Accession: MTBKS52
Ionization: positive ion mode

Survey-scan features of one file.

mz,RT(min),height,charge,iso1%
526.535,15.77,3.2e1,-,-
313.279,15.77,2.7e1,-,-
399.212,15.77,2.4e1,-,-
645.590,15.77,2.0e1,-,-
484.480,15.77,1.9e1,-,-
520.491,15.77,1.7e1,-,-
244.887,15.77,1.6e1,-,-
494.831,15.77,9.9e0,-,-
677.689,15.77,9.1e0,-,-
182.969,15.78,5.3e1,-,-
356.192,15.78,3.0e1,-,-
616.590,15.78,3.0e1,-,-
101.510,15.78,2.4e1,-,-
413.259,15.78,1.7e1,-,-
683.627,15.78,1.0e1,-,-
524.525,15.79,4.3e1,-,-
594.600,15.79,3.9e1,-,-
536.530,15.79,3.6e1,-,-
145.958,15.79,3.1e1,-,-
522.499,15.79,2.8e1,-,-
644.611,15.79,2.7e1,-,-
578.570,15.80,4.8e1,-,-
562.545,15.80,3.3e1,-,-
567.563,15.80,2.6e1,-,-
546.513,15.80,2.1e1,-,-
138.977,15.80,2.0e1,-,-
538.537,15.80,4.3e1,-,-
223.987,15.80,3.8e1,-,-
608.610,15.80,3.6e1,-,-
186.978,15.80,3.2e1,-,-
602.560,15.80,3.0e1,-,-
605.579,15.80,2.6e1,-,-
666.704,15.80,1.7e1,-,-
628.597,15.80,1.7e1,-,-
702.718,15.80,1.2e1,-,-
157.089,15.80,8.1e0,-,-
642.592,15.81,1.8e1,-,-
718.723,15.81,1.1e1,-,-
786.506,15.81,1.0e1,-,-
170.103,15.81,1.0e1,-,-
711.453,15.81,8.3e0,-,-
632.615,15.82,3.6e1,-,-
650.661,15.82,3.3e1,-,-
512.520,15.82,2.3e1,-,-
506.467,15.82,1.2e1,-,-
662.657,15.83,2.5e1,-,-
619.604,15.83,2.2e1,-,-
115.968,15.83,2.1e1,-,-
647.610,15.83,1.6e1,-,-
541.551,15.83,1.6e1,-,-
606.599,15.84,5.1e1,-,-
594.606,15.84,3.9e1,-,-
582.590,15.84,3.5e1,-,-
574.535,15.84,2.9e1,-,-
662.671,15.84,2.4e1,-,-
678.700,15.84,2.4e1,-,-
568.583,15.85,3.7e1,-,-
553.552,15.85,2.7e1,-,-
101.013,15.86,1.5e1,-,-
273.176,15.86,1.4e1,-,-
605.596,15.86,2.5e1,-,-
498.514,15.86,2.1e1,-,-
382.208,15.86,2.0e1,-,-
114.015,15.86,1.3e1,-,-
285.912,15.86,6.9e0,-,-
186.984,15.87,3.0e1,-,-
612.577,15.87,2.4e1,-,-
649.644,15.87,1.9e1,-,-
659.622,15.87,1.1e1,-,-
702.541,15.87,7.1e0,-,-
554.452,15.87,6.2e0,-,-
552.552,15.88,4.7e1,-,-
524.530,15.88,3.8e1,-,-
102.128,15.88,2.4e1,-,-
339.194,15.88,2.0e1,-,-
645.601,15.88,1.5e1,-,-
140.960,15.88,1.1e1,-,-
716.220,15.88,9.1e0,-,-
101.968,15.88,7.1e0,-,-
594.595,15.89,4.4e1,-,-
608.623,15.89,4.3e1,-,-
606.608,15.89,4.3e1,-,-
622.630,15.89,4.1e1,-,-
576.554,15.89,3.4e1,-,-
581.589,15.89,3.1e1,-,-
560.527,15.89,2.1e1,-,-
602.564,15.90,3.0e1,-,-
588.547,15.90,2.8e1,-,-
633.616,15.90,2.0e1,-,-
170.098,15.90,1.7e1,-,-
629.573,15.90,1.6e1,-,-
583.592,15.90,1.5e1,-,-
141.982,15.91,4.8e1,-,-
562.543,15.91,3.3e1,-,-
628.592,15.91,2.2e1,-,-
615.573,15.91,1.3e1,-,-
659.653,15.91,1.1e1,-,-
540.552,15.91,4.1e1,-,-
522.506,15.91,2.9e1,-,-
102.133,15.91,2.3e1,-,-
